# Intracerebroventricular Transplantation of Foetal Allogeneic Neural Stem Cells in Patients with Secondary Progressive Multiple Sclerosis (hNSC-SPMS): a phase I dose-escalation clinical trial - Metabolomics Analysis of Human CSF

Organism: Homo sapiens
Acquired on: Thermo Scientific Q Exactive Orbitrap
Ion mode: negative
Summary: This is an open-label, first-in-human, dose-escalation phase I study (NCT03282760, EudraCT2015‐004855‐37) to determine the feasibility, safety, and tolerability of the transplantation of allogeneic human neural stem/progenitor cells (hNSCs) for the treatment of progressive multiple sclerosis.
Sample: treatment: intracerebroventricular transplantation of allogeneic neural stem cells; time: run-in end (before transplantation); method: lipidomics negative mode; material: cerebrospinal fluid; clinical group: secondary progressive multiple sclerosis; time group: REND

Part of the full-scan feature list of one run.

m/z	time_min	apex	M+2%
306.201	3.81	8.7e3	-
431.033	3.81	7.6e3	-
512.237	3.81	7.6e3	-
481.302	3.81	7.2e3	-
715.611	3.82	1.1e5	-
764.535	3.82	9.3e3	-
139.050	3.82	7.1e3	-
391.306	3.82	9.9e3	-
154.933	3.82	8.4e3	-
175.087	3.82	8.2e3	-
345.035	3.82	8.1e3	-
214.189	3.83	8.4e3	-
787.674	3.84	3.6e4	-
748.548	3.84	9.2e3	-
167.019	3.84	6.9e3	-
187.133	3.85	8.5e3	-
128.034	3.85	8.4e3	-
234.125	3.85	7.3e3	-
152.082	3.85	7.1e3	-
905.659	3.85	1.4e4	-
1028.898	3.85	8.6e3	-
225.186	3.85	8.3e3	-
270.146	3.85	7.7e3	-
425.054	3.85	7.6e3	-
205.098	3.85	7.4e3	-
475.384	3.85	7.2e3	-
846.639	3.86	1.0e4	-
196.842	3.86	8.0e3	-
199.097	3.86	7.4e3	-
788.673	3.87	1.4e4	-
691.566	3.87	1.3e4	-
702.337	3.87	8.0e3	-
285.113	3.87	8.0e3	-
198.124	3.87	7.3e3	-
218.999	3.87	7.1e3	-
127.086	3.88	1.1e4	-
265.947	3.88	7.9e3	-
143.081	3.88	7.4e3	-
236.985	3.88	7.4e3	-
821.648	3.88	2.0e4	59
301.024	3.88	9.8e3	-
418.196	3.88	9.5e3	-
831.676	3.88	8.5e3	-
162.019	3.88	8.2e3	-
283.228	3.88	7.9e3	-
208.097	3.88	6.6e3	-
597.101	3.89	8.3e3	-
231.135	3.90	2.0e4	-
502.209	3.90	9.3e3	-
214.108	3.90	7.1e3	-
413.223	3.90	6.8e3	-
848.668	3.90	1.5e4	-
180.077	3.90	8.0e3	-
747.137	3.90	7.2e3	-
1098.958	3.91	8.6e3	-
182.093	3.91	8.2e3	-
956.863	3.91	7.6e3	-
773.635	3.92	2.4e4	-
774.637	3.92	1.9e4	-
906.661	3.92	1.2e4	-
187.133	3.92	9.0e3	-
365.219	3.92	8.7e3	-
142.086	3.92	8.4e3	-
156.980	3.92	8.0e3	-
139.050	3.92	6.9e3	-
182.118	3.94	7.7e3	-
199.046	3.94	7.3e3	-
242.140	3.94	7.2e3	-
306.201	3.94	1.0e4	-
159.904	3.94	8.2e3	-
320.955	3.94	7.8e3	-
196.842	3.94	7.6e3	-
464.237	3.94	6.4e3	-
220.014	3.95	7.2e3	-
448.065	3.96	9.2e3	-
187.108	3.96	8.9e3	-
175.133	3.96	8.4e3	-
215.129	3.96	7.7e3	-
285.271	3.97	1.2e4	-
680.550	3.97	8.2e3	-
205.997	3.97	6.3e3	-
431.033	3.97	9.0e3	-
243.180	3.97	8.7e3	-
187.046	3.97	6.9e3	-
425.276	3.97	6.0e3	-
438.177	3.98	8.1e3	-
225.186	3.98	7.0e3	-
859.708	3.99	2.2e4	-
551.033	3.99	9.4e3	-
605.446	3.99	7.1e3	-
279.164	3.99	6.9e3	-
512.237	3.99	7.7e3	-
643.577	3.99	7.6e3	-
194.118	3.99	7.6e3	-
143.081	3.99	6.8e3	-
221.067	4.00	1.2e4	-
257.176	4.00	7.2e3	-
192.077	4.00	6.8e3	-
223.109	4.01	1.0e4	-
275.045	4.01	1.0e4	-
702.337	4.01	8.9e3	-
265.947	4.01	8.2e3	-
155.070	4.01	7.9e3	-
239.202	4.01	7.5e3	-
200.173	4.02	9.7e3	-
218.043	4.02	6.8e3	-
197.118	4.02	7.9e3	-
223.377	4.03	1.4e4	-
453.271	4.03	1.1e4	-
455.202	4.03	9.0e3	-
167.090	4.03	8.1e3	-
929.768	4.03	7.5e3	-
285.113	4.03	6.8e3	-
376.297	4.04	9.4e3	-
284.162	4.04	8.3e3	-
187.133	4.04	7.8e3	-
221.049	4.04	7.1e3	-
148.051	4.04	7.0e3	-
389.290	4.04	1.3e4	-
215.092	4.04	9.9e3	-
194.093	4.04	8.9e3	-
218.999	4.04	8.4e3	-
175.097	4.04	7.6e3	-
1098.957	4.05	8.8e3	-
585.286	4.05	7.2e3	-
171.014	4.06	9.6e3	-
432.124	4.06	9.3e3	-
243.135	4.06	8.9e3	-
234.125	4.06	8.8e3	-
166.098	4.06	8.0e3	-
200.092	4.06	7.2e3	-
464.237	4.06	6.8e3	-
512.238	4.07	1.0e4	-
213.124	4.07	1.0e4	-
250.156	4.07	1.0e4	-
214.108	4.07	9.1e3	-
485.003	4.07	7.6e3	-
574.110	4.07	7.5e3	-
445.240	4.07	7.1e3	-
481.302	4.07	7.6e3	-
205.997	4.08	7.3e3	-
222.988	4.09	1.2e4	-
497.168	4.09	1.0e4	-
142.050	4.09	9.6e3	-
231.143	4.09	8.1e3	-
365.219	4.09	7.8e3	-
196.109	4.09	7.5e3	-
156.980	4.09	7.0e3	-
275.045	4.09	6.7e3	-
554.347	4.10	9.5e3	-
160.061	4.10	7.5e3	-
144.066	4.10	3.1e4	-
217.119	4.10	1.4e4	-
182.093	4.10	7.7e3	-
204.124	4.11	8.5e3	-
473.218	4.11	7.5e3	-
391.192	4.12	1.0e4	-
239.159	4.12	9.2e3	-
162.019	4.12	6.8e3	-
189.979	4.12	3.4e4	-
173.092	4.12	1.9e4	-
199.097	4.12	1.1e4	-
478.217	4.12	1.0e4	-
227.140	4.12	9.2e3	-
279.233	4.12	8.8e3	-
257.176	4.12	8.4e3	-
524.112	4.12	7.9e3	-
202.098	4.12	7.4e3	-
179.991	4.12	7.2e3	-
343.192	4.13	2.0e4	-
127.086	4.13	1.0e4	-
187.108	4.13	9.7e3	-
195.077	4.13	9.6e3	-
231.090	4.13	9.5e3	-
125.071	4.13	8.1e3	-
184.134	4.13	7.6e3	-
177.066	4.13	6.7e3	-
232.965	4.14	2.0e4	-
371.157	4.14	9.1e3	-
270.146	4.14	7.9e3	-
292.062	4.15	1.5e4	-
204.114	4.15	1.0e4	-
218.043	4.15	9.5e3	-
361.013	4.15	9.3e3	-
991.835	4.15	7.5e3	-
142.086	4.15	7.4e3	-
495.216	4.15	6.3e3	-
551.033	4.15	1.1e4	-
279.164	4.15	8.4e3	-
180.077	4.15	7.6e3	-
131.070	4.17	9.6e3	-
223.120	4.17	7.4e3	-
198.124	4.17	7.0e3	-
454.172	4.17	9.4e3	-
284.162	4.17	9.0e3	-
159.102	4.18	1.0e4	-
203.990	4.18	8.2e3	-
179.071	4.19	8.2e3	-
207.011	4.20	1.8e4	-
164.963	4.20	1.4e4	-
195.969	4.20	1.1e4	-
203.059	4.20	8.7e3	-
226.108	4.20	8.5e3	-
155.070	4.20	7.8e3	-
454.209	4.20	7.8e3	-
135.044	4.20	7.7e3	-
262.156	4.20	6.7e3	-
159.077	4.20	1.6e4	-
292.026	4.20	1.2e4	-
1016.854	4.20	1.2e4	-
339.327	4.20	9.4e3	-
242.140	4.20	8.5e3	-
188.092	4.20	8.4e3	-
243.180	4.21	7.6e3	-
135.055	4.21	7.6e3	-
160.097	4.21	7.3e3	-
161.071	4.21	6.5e3	-
222.678	4.23	1.2e4	-
199.097	4.23	8.3e3	-
152.082	4.23	8.2e3	-
192.077	4.24	7.5e3	-
171.066	4.24	9.4e3	-
191.082	4.24	8.5e3	-
167.090	4.24	8.5e3	-
286.000	4.25	9.6e3	-
228.111	4.25	8.9e3	-
290.969	4.25	7.8e3	-
472.302	4.25	7.0e3	-
253.156	4.26	7.0e3	-
534.355	4.26	1.5e4	-
582.378	4.26	9.9e3	-
953.859	4.27	6.5e4	-
194.093	4.27	1.1e4	-
1017.857	4.27	1.1e4	-
222.988	4.27	1.0e4	-
215.129	4.27	7.9e3	-
582.981	4.27	7.6e3	-
223.109	4.27	7.5e3	-
285.114	4.27	7.1e3	-
467.287	4.28	3.3e4	-
955.862	4.28	2.7e4	-
339.327	4.28	1.2e4	-
261.029	4.28	7.4e3	-
407.266	4.28	4.9e4	-
365.164	4.28	1.7e4	-
471.300	4.28	1.7e4	-
282.252	4.28	1.2e4	-
214.189	4.28	1.1e4	-
475.383	4.28	1.0e4	-
220.014	4.28	8.7e3	-
207.087	4.28	8.1e3	-
1073.846	4.29	8.9e3	-
239.077	4.30	5.1e4	-
159.905	4.30	9.6e3	-
391.192	4.30	8.5e3	-
329.288	4.31	5.9e4	-
224.032	4.31	4.5e4	-
547.422	4.31	2.9e4	-
554.347	4.31	1.6e4	-
1098.958	4.31	1.2e4	-
468.289	4.31	1.0e4	-
445.240	4.31	9.4e3	-
449.295	4.31	9.4e3	-
375.294	4.31	4.3e4	-
989.835	4.31	1.4e4	-
954.862	4.32	5.4e4	-
281.125	4.32	1.6e4	-
365.219	4.32	1.4e4	-
643.576	4.32	1.1e4	-
680.551	4.32	1.1e4	-
279.233	4.32	1.0e4	-
743.381	4.32	9.1e3	-
305.198	4.33	8.1e4	-
1028.898	4.33	1.6e4	-
357.142	4.33	1.5e4	-
594.376	4.33	1.3e4	-
216.880	4.33	1.2e4	-
673.099	4.33	1.2e4	-
821.647	4.33	8.3e3	-
702.337	4.33	7.9e3	-
391.306	4.34	1.6e4	-
292.204	4.34	1.3e4	-
283.228	4.34	8.2e3	-
165.058	4.34	1.6e4	-
454.209	4.34	1.1e4	-
512.362	4.34	1.1e4	-
605.446	4.34	8.5e3	-
198.907	4.35	5.6e4	-
511.234	4.35	3.0e4	-
443.243	4.35	2.2e4	-
165.837	4.35	1.7e4	-
1027.896	4.35	1.4e4	-
198.839	4.35	7.9e3	-
677.289	4.35	7.2e3	-
438.177	4.36	1.3e4	-
408.268	4.36	1.2e4	-
307.195	4.36	1.2e4	-
702.543	4.36	1.1e4	-
144.869	4.36	9.6e3	-
211.929	4.36	9.1e3	-
412.162	4.37	4.5e4	-
535.407	4.37	2.2e4	-
485.004	4.37	1.7e4	-
548.425	4.37	1.4e4	-
646.132	4.37	1.3e4	-
191.857	4.37	1.2e4	-
164.839	4.37	1.2e4	-
633.036	4.37	1.1e4	-
464.237	4.37	1.0e4	-
235.979	4.37	8.8e3	-
453.271	4.37	8.7e3	-
365.266	4.38	2.0e4	-
473.218	4.38	1.5e4	-
475.383	4.38	1.0e4	-
203.059	4.38	8.1e3	-
507.085	4.38	7.8e3	-
265.148	4.38	5.5e4	-
453.205	4.38	3.3e4	-
152.936	4.38	1.8e4	-
717.614	4.38	9.9e3	-
286.166	4.38	8.9e3	-
171.066	4.38	8.2e3	-
347.974	4.38	7.9e3	-
184.927	4.39	6.7e4	-
155.910	4.39	4.2e4	-
297.153	4.39	3.9e4	-
171.888	4.39	3.6e4	-
288.996	4.39	2.4e4	-
1097.956	4.39	1.2e4	-
655.160	4.39	9.3e3	-
157.907	4.40	3.4e4	-
572.112	4.40	1.7e4	-
397.245	4.40	1.4e4	-
197.930	4.40	1.1e4	-
379.004	4.40	7.6e3	-
417.323	4.40	2.1e4	-
312.173	4.40	1.9e4	-
376.297	4.40	1.3e4	-
373.063	4.40	1.0e4	-
582.378	4.40	9.0e3	-
159.978	4.40	8.8e3	-
321.211	4.40	7.5e3	-
235.974	4.41	1.1e5	-
501.205	4.41	3.8e4	-
189.861	4.41	1.6e4	-
168.913	4.42	1.6e4	-
320.998	4.42	1.2e4	-
413.222	4.42	1.1e4	-
385.173	4.42	8.4e3	-
177.017	4.42	8.4e3	-
573.109	4.42	2.3e4	-
581.141	4.42	9.6e3	-
367.358	4.42	9.5e3	-
257.176	4.42	9.2e3	-
350.948	4.42	8.1e3	-
413.155	4.43	5.9e4	-
339.200	4.43	4.9e4	-
227.108	4.43	4.8e4	-
453.169	4.43	4.3e4	-
463.234	4.43	2.9e4	-
305.216	4.43	2.3e4	-
501.088	4.43	1.4e4	-
361.013	4.43	1.0e4	-
146.866	4.43	9.8e3	-
263.950	4.44	3.3e4	-
519.297	4.44	1.7e4	-
302.148	4.44	1.6e4	-
582.981	4.44	8.8e3	-
376.988	4.44	8.8e3	-
524.081	4.44	8.4e3	-
225.926	4.45	6.8e4	-
288.031	4.45	6.7e4	-
305.023	4.45	5.7e4	-
719.344	4.45	1.7e4	-
502.209	4.45	1.4e4	-
162.842	4.45	1.4e4	-
236.985	4.45	1.3e4	-
225.186	4.45	1.0e4	-
177.967	4.45	9.4e3	-
695.300	4.45	8.7e3	-
353.200	4.45	8.4e3	-
198.839	4.45	8.3e3	-
330.023	4.45	7.9e3	-
325.185	4.45	8.2e4	-
447.135	4.45	2.2e4	-
403.000	4.45	1.8e4	-
163.839	4.45	1.5e4	-
208.950	4.45	8.4e3	-
239.202	4.45	8.1e3	-
200.904	4.46	2.2e4	-
154.933	4.46	1.4e4	-
649.010	4.46	1.3e4	-
347.974	4.46	1.1e4	-
244.155	4.46	8.2e3	-
567.297	4.47	1.7e4	-
524.112	4.47	1.7e4	-
299.259	4.47	1.5e4	-
551.033	4.47	1.5e4	-
859.707	4.47	8.9e3	-
227.129	4.47	6.9e3	-
